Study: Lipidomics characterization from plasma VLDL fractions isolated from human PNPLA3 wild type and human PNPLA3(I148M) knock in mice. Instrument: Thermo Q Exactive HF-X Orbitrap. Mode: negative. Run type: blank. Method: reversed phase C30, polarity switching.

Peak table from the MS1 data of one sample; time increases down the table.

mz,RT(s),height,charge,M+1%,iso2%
249.2194,647,1.6e5,-,-,-
582.9087,647,9.2e4,-,-,-
481.4638,647,7.9e4,-,-,-
239.9029,648,8.3e4,-,-,-
539.5050,648,8.1e4,-,-,-
259.9359,650,8.9e4,-,-,-
762.6028,650,8.0e4,-,-,-
414.9850,650,7.1e4,-,-,-
249.0100,653,2.1e5,-,-,-
727.6004,653,1.6e5,1,56,-
262.9897,653,8.0e4,-,-,-
1266.9819,654,9.0e4,-,-,-
299.0979,654,7.7e4,-,-,-
249.9638,655,1.4e5,-,-,-
209.0454,655,1.1e5,-,-,-
484.4458,655,8.6e4,-,-,-
415.9250,655,7.9e4,-,-,-
453.4317,656,1.2e5,-,-,-
311.1692,656,1.2e5,-,-,-
250.9805,656,9.6e4,-,-,-
425.4004,657,8.4e4,-,-,-
403.0931,657,7.4e4,-,-,-
282.9429,658,1.3e5,-,-,-
346.9974,658,1.1e5,-,-,-
244.1139,658,9.9e4,-,-,-
295.0362,658,7.5e4,-,-,-
372.1272,661,8.1e4,-,-,-
582.8820,662,8.5e4,-,-,-
267.0679,662,7.8e4,-,-,-
756.9453,665,8.0e4,-,-,-
1933.9264,666,1.1e5,-,-,-
1966.9272,666,8.8e4,-,-,-
658.8201,666,7.4e4,-,-,-
259.9359,667,1.0e5,-,-,-
249.9639,667,9.5e4,-,-,-
794.9508,669,1.3e5,-,-,-
248.8265,669,1.2e5,-,-,-
229.0508,669,1.0e5,-,-,-
411.3851,669,8.0e4,-,-,-
688.9588,669,7.4e4,-,-,-
500.4394,670,1.0e5,-,-,-
550.9450,670,9.7e4,-,-,-
330.1120,670,9.5e4,-,-,-
528.4702,670,9.1e4,-,-,-
472.9360,670,7.8e4,-,-,-
233.9310,671,2.3e5,-,-,-
207.9310,671,1.9e5,-,-,-
299.9192,671,8.1e4,-,-,-
539.5059,672,1.1e5,-,-,-
1634.9532,672,8.6e4,-,-,-
583.5310,672,7.7e4,-,-,-
243.0605,672,7.4e4,-,-,-
249.1165,673,1.0e5,-,-,-
253.1449,673,8.3e4,-,-,-
492.8559,673,7.3e4,-,-,-
1533.9546,675,2.0e5,-,-,-
212.9648,676,8.9e4,-,-,-
301.5244,676,8.0e4,-,-,-
582.8827,676,7.3e4,-,-,-
397.3690,677,9.4e4,-,-,-
249.1748,678,9.9e4,-,-,-
362.9413,678,8.6e4,-,-,-
590.8980,679,8.7e4,-,-,-
299.0981,680,1.1e5,-,-,-
249.1182,680,1.1e5,-,-,-
552.9426,680,1.0e5,-,-,-
610.8426,680,9.2e4,-,-,-
642.8071,680,7.1e4,-,-,-
762.6030,681,9.0e4,-,-,-
415.9246,681,8.2e4,-,-,-
294.9540,681,7.8e4,-,-,-
249.0098,682,1.9e5,-,-,-
249.0233,682,1.6e5,-,-,-
500.9063,682,9.6e4,-,-,-
369.8788,682,8.9e4,-,-,-
249.9638,683,1.6e5,-,-,-
359.1081,683,1.1e5,-,-,-
568.8928,683,1.1e5,-,-,-
236.9299,683,1.1e5,-,-,-
301.5269,683,7.6e4,-,-,-
688.9578,684,7.5e4,-,-,-
222.8783,685,1.0e5,-,-,-
250.9806,685,8.9e4,-,-,-
221.9995,685,1.2e5,-,-,-
259.9360,685,8.8e4,-,-,-
443.1510,685,8.3e4,-,-,-
346.9974,685,7.5e4,-,-,-
482.9576,686,8.9e4,-,-,-
540.8578,686,8.2e4,-,-,-
396.8915,686,7.1e4,-,-,-
249.2198,687,1.9e5,-,-,-
253.1448,687,9.5e4,-,-,-
372.1278,687,7.5e4,-,-,-
582.8818,689,8.6e4,-,-,-
514.8937,690,1.6e5,-,-,-
267.0679,690,1.0e5,-,-,-
576.8829,690,7.3e4,-,-,-
249.0091,691,2.3e5,-,-,-
282.9428,691,1.0e5,-,-,-
481.4635,691,1.0e5,-,-,-
242.1765,692,1.2e5,-,-,-
335.9927,692,9.2e4,-,-,-
401.0881,692,1.3e5,-,-,-
262.9897,692,8.9e4,-,-,-
602.8534,692,8.0e4,-,-,-
590.8980,692,7.7e4,-,-,-
762.6027,693,1.0e5,-,-,-
403.0932,694,8.7e4,-,-,-
209.0455,695,1.1e5,-,-,-
550.8806,695,1.0e5,-,-,-
249.1203,695,7.7e4,-,-,-
248.8288,696,1.2e5,-,-,-
239.0672,696,8.0e4,-,-,-
397.3689,697,1.1e5,-,-,-
201.0989,697,1.0e5,-,-,-
346.9973,697,9.6e4,-,-,-
1266.9824,698,1.0e5,-,-,-
299.9189,699,7.7e4,-,-,-
458.8947,699,7.7e4,-,-,-
249.1174,700,1.1e5,-,-,-
280.0900,700,8.6e4,-,-,-
245.9891,701,1.1e5,-,-,-
256.9555,701,8.4e4,-,-,-
411.3854,701,8.0e4,-,-,-
401.0882,702,1.1e5,-,-,-
242.1766,703,1.0e5,-,-,-
362.9414,703,9.6e4,-,-,-
294.9538,703,8.7e4,-,-,-
534.9320,703,7.1e4,-,-,-
485.4199,704,7.9e4,-,-,-
229.0507,705,1.0e5,-,-,-
610.8425,705,1.0e5,-,-,-
541.4834,705,9.1e4,-,-,-
770.9607,705,8.9e4,-,-,-
456.8980,705,8.3e4,-,-,-
267.0680,705,8.2e4,-,-,-
249.9639,707,1.4e5,-,-,-
472.9359,707,9.5e4,-,-,-
525.4708,707,7.4e4,-,-,-
583.5301,708,8.9e4,-,-,-
616.8703,708,7.7e4,-,-,-
736.5855,708,7.1e4,-,-,-
304.9144,709,1.1e5,-,-,-
466.9446,709,1.0e5,-,-,-
249.2132,710,2.1e5,-,-,-
249.1744,711,1.0e5,-,-,-
401.0878,711,9.2e4,-,-,-
248.7756,712,1.3e5,-,-,-
688.9577,712,1.1e5,-,-,-
469.4271,712,7.9e4,-,-,-
224.8733,713,1.6e5,-,-,-
1433.9634,713,1.1e5,-,-,-
658.8195,714,9.8e4,-,-,-
397.3689,716,1.0e5,-,-,-
311.0478,716,7.2e4,-,-,-
770.9617,717,9.6e4,-,-,-
484.4463,717,9.5e4,-,-,-
237.0757,717,8.8e4,-,-,-
249.2199,718,2.0e5,-,-,-
732.6263,718,1.7e5,-,-,-
299.9190,718,7.7e4,-,-,-
243.0606,718,7.2e4,-,-,-
582.8822,719,9.5e4,-,-,-
208.0725,719,8.8e4,-,-,-
228.9054,719,7.1e4,-,-,-
401.0882,720,1.2e5,-,-,-
294.9538,720,9.2e4,-,-,-
567.5371,721,9.1e4,-,-,-
209.0454,721,9.0e4,-,-,-
812.6288,722,1.6e5,-,-,-
249.9639,722,1.6e5,-,-,-
540.8576,722,1.1e5,-,-,-
224.8777,722,8.2e4,-,-,-
253.1450,722,7.7e4,-,-,-
552.9425,723,1.1e5,-,-,-
411.3851,723,9.7e4,-,-,-
267.0679,723,9.5e4,-,-,-
727.6011,723,8.5e4,-,-,-
840.9469,723,7.1e4,-,-,-
248.8299,724,1.3e5,-,-,-
634.8812,724,8.6e4,-,-,-
582.9091,724,8.5e4,-,-,-
542.8555,724,8.3e4,-,-,-
466.9447,724,7.9e4,-,-,-
1065.9954,724,7.3e4,-,-,-
249.1154,724,7.1e4,-,-,-
457.3890,725,8.4e4,-,-,-
507.2074,725,8.2e4,-,-,-
393.9436,725,8.1e4,-,-,-
342.0534,725,7.7e4,-,-,-
403.0934,726,1.0e5,-,-,-
640.8104,726,9.3e4,-,-,-
590.8981,726,8.4e4,-,-,-
844.5969,727,1.1e5,-,-,-
679.5645,728,1.2e5,-,-,-
573.8917,728,1.0e5,-,-,-
748.6154,728,9.3e4,-,-,-
920.9533,728,8.4e4,-,-,-
372.1274,728,8.1e4,-,-,-
727.6435,728,7.5e4,-,-,-
843.5943,729,1.1e5,-,-,-
401.0881,729,1.1e5,-,-,-
699.6188,729,1.1e5,1,54,-
458.8948,729,9.2e4,-,-,-
346.9973,729,7.1e4,-,-,-
249.1203,730,1.0e5,-,-,-
642.8075,730,9.3e4,-,-,-
287.0987,730,8.2e4,-,-,-
249.0126,731,9.0e4,-,-,-
762.6032,731,8.6e4,-,-,-
552.9429,732,1.2e5,-,-,-
506.8734,732,7.7e4,-,-,-
413.0905,733,7.6e4,-,-,-
353.9548,734,1.2e5,-,-,-
222.8783,734,1.1e5,-,-,-
397.3690,734,8.2e4,-,-,-
415.9251,734,7.7e4,-,-,-
514.9215,735,7.1e4,-,-,-
778.6386,736,1.6e5,-,-,-
224.8726,736,1.5e5,-,-,-
458.8948,736,8.8e4,-,-,-
247.7954,737,1.3e5,-,-,-
250.1597,737,1.2e5,-,-,-
220.8777,737,7.9e4,-,-,-
736.5855,737,7.3e4,-,-,-
249.9639,739,1.5e5,-,-,-
535.9352,739,8.0e4,-,-,-
242.1765,740,1.1e5,-,-,-
616.8700,740,8.8e4,-,-,-
534.9312,740,7.8e4,-,-,-
200.9189,740,7.5e4,-,-,-
652.8292,741,1.1e5,-,-,-
282.9428,741,1.0e5,-,-,-
362.9415,741,7.8e4,-,-,-
443.1515,741,7.5e4,-,-,-
238.0078,742,1.1e5,-,-,-
237.0756,742,1.0e5,-,-,-
236.9300,743,1.7e5,-,-,-
743.5959,743,9.5e4,-,-,-
415.9251,743,7.1e4,-,-,-
249.1177,744,1.1e5,-,-,-
513.4520,745,1.1e5,-,-,-
1266.9866,745,8.6e4,-,-,-
522.9106,745,7.4e4,-,-,-
342.0535,746,1.1e5,-,-,-
403.0934,746,1.1e5,-,-,-
668.8430,746,8.4e4,-,-,-
573.8916,746,8.2e4,-,-,-
702.5887,746,7.6e4,-,-,-
466.9451,746,7.5e4,-,-,-
393.9437,746,7.4e4,-,-,-
299.0980,747,1.3e5,-,-,-
330.1119,747,1.0e5,-,-,-
411.3850,747,9.1e4,-,-,-
644.9614,747,8.2e4,-,-,-
224.9988,747,7.7e4,-,-,-
301.5247,748,8.7e4,-,-,-
249.9639,749,1.5e5,-,-,-
236.1057,749,7.2e4,-,-,-
304.9144,750,1.2e5,-,-,-
556.5015,750,8.4e4,-,-,-
209.0456,750,7.1e4,-,-,-
457.3891,751,8.0e4,-,-,-
249.4388,751,7.6e4,-,-,-
259.9359,752,1.0e5,-,-,-
920.9524,752,9.4e4,-,-,-
299.9191,752,1.4e5,-,-,-
236.9298,752,1.3e5,-,-,-
315.0820,753,8.0e4,-,-,-
249.2125,754,2.5e5,-,-,-
425.4006,754,1.3e5,-,-,-
550.8808,754,1.1e5,-,-,-
500.9069,754,9.9e4,-,-,-
228.9053,754,7.2e4,-,-,-
1933.9252,755,1.3e5,-,-,-
203.0600,755,1.3e5,-,-,-
280.0898,755,1.0e5,-,-,-
221.9995,755,9.7e4,-,-,-
616.8703,755,8.9e4,-,-,-
243.0605,756,9.4e4,-,-,-
249.9638,757,1.5e5,-,-,-
756.9453,757,1.0e5,-,-,-
550.9450,757,1.0e5,-,-,-
793.6302,757,9.3e4,-,-,-
317.0827,757,8.0e4,-,-,-
401.0880,758,1.3e5,-,-,-
282.9428,759,1.1e5,-,-,-
362.9415,759,8.6e4,-,-,-
313.0723,759,7.1e4,-,-,-
249.9639,759,1.4e5,-,-,-
325.1844,759,1.1e5,-,-,-
505.1144,759,7.7e4,-,-,-
262.9897,761,8.7e4,-,-,-
362.8762,763,9.7e4,-,-,-
736.5853,764,7.8e4,-,-,-
584.5335,764,7.7e4,-,-,-
457.3892,764,7.3e4,-,-,-
649.5538,765,2.2e5,-,-,-
777.6353,765,9.3e4,-,-,-
415.9249,765,7.4e4,-,-,-
249.1184,766,1.0e5,-,-,-
229.0508,766,8.8e4,-,-,-
301.5253,767,7.6e4,-,-,-
357.1533,767,7.3e4,-,-,-
471.9435,768,7.2e4,-,-,-
762.6030,770,8.8e4,-,-,-
236.1057,770,7.8e4,-,-,-
245.9890,771,1.3e5,-,-,-
396.8916,772,8.5e4,-,-,-
253.1449,772,7.8e4,-,-,-
200.9190,772,7.6e4,-,-,-
658.8195,772,7.5e4,-,-,-
248.9366,773,1.7e5,-,-,-
638.8130,773,9.7e4,-,-,-
512.4771,773,9.4e4,-,-,-
325.1844,774,1.4e5,-,-,-
652.8291,774,1.3e5,-,-,-
650.5572,774,1.0e5,-,-,-
358.0863,774,9.3e4,-,-,-
224.8752,774,1.6e5,-,-,-
249.0144,774,1.2e5,-,-,-
582.8821,775,1.1e5,-,-,-
920.9521,775,8.7e4,-,-,-
720.5909,775,8.7e4,-,-,-
458.8945,775,7.6e4,-,-,-
540.9237,775,7.3e4,-,-,-
248.8276,776,1.3e5,-,-,-
840.9464,776,9.4e4,-,-,-
357.1531,776,8.3e4,-,-,-
1734.9458,776,7.7e4,-,-,-
242.1766,777,1.2e5,-,-,-
267.0679,777,1.1e5,-,-,-
248.7752,777,1.1e5,-,-,-
507.2075,777,8.8e4,-,-,-
534.9316,777,8.5e4,-,-,-
457.3886,778,1.1e5,-,-,-
610.8431,778,9.4e4,-,-,-
249.1755,778,8.0e4,-,-,-
1533.9541,779,1.4e5,-,-,-
249.9637,779,1.3e5,-,-,-
415.9249,779,8.9e4,-,-,-
209.1542,779,8.9e4,-,-,-
249.4389,779,8.8e4,-,-,-
369.1031,779,8.2e4,-,-,-
688.9581,780,1.1e5,-,-,-
294.9538,780,9.3e4,-,-,-
262.9897,780,8.8e4,-,-,-
1834.9387,780,8.7e4,-,-,-
1933.9257,781,8.8e4,-,-,-
611.5613,781,8.6e4,-,-,-
248.8310,781,1.0e5,-,-,-
249.1203,781,9.8e4,-,-,-
230.0415,781,7.7e4,-,-,-
399.9601,782,1.0e5,-,-,-
303.9140,783,2.1e5,-,-,-
250.9806,783,1.6e5,-,-,-
249.1167,783,1.2e5,-,-,-
209.9267,783,1.2e5,-,-,-
249.9639,785,1.1e5,-,-,-
243.0606,785,8.9e4,-,-,-
396.8917,785,8.0e4,-,-,-
280.0898,785,7.7e4,-,-,-
362.8762,786,7.2e4,-,-,-
209.0454,787,8.8e4,-,-,-
582.9089,788,8.8e4,-,-,-
294.9539,788,1.1e5,-,-,-
212.9648,788,7.4e4,-,-,-
396.8913,790,9.1e4,-,-,-
317.0968,790,7.5e4,-,-,-
228.9054,791,2.0e5,-,-,-
299.9193,791,1.3e5,-,-,-
221.9995,791,9.9e4,-,-,-
1833.9342,792,1.9e5,-,-,-
222.8783,792,1.8e5,-,-,-
249.9637,792,1.3e5,-,-,-
220.8775,792,1.1e5,-,-,-
209.9267,792,9.7e4,-,-,-
346.9973,792,9.6e4,-,-,-
204.9402,792,7.9e4,-,-,-
642.8076,792,7.6e4,-,-,-
920.9511,793,8.7e4,-,-,-
1567.9662,793,8.0e4,-,-,-
658.8199,794,8.6e4,-,-,-
403.0932,795,1.3e5,-,-,-
610.8429,795,9.1e4,-,-,-
247.7954,796,1.2e5,-,-,-
507.2077,796,7.2e4,-,-,-
1433.9634,796,1.1e5,-,-,-
235.9192,796,1.0e5,-,-,-
224.8715,798,1.6e5,-,-,-
756.9456,798,1.0e5,-,-,-
216.8794,798,8.6e4,-,-,-
443.1513,798,8.3e4,-,-,-
232.9318,798,7.9e4,-,-,-
288.9365,798,7.9e4,-,-,-
472.9359,798,7.3e4,-,-,-
371.9017,798,7.1e4,-,-,-
250.1596,800,1.1e5,-,-,-
642.8072,800,8.8e4,-,-,-
301.5248,801,7.6e4,-,-,-
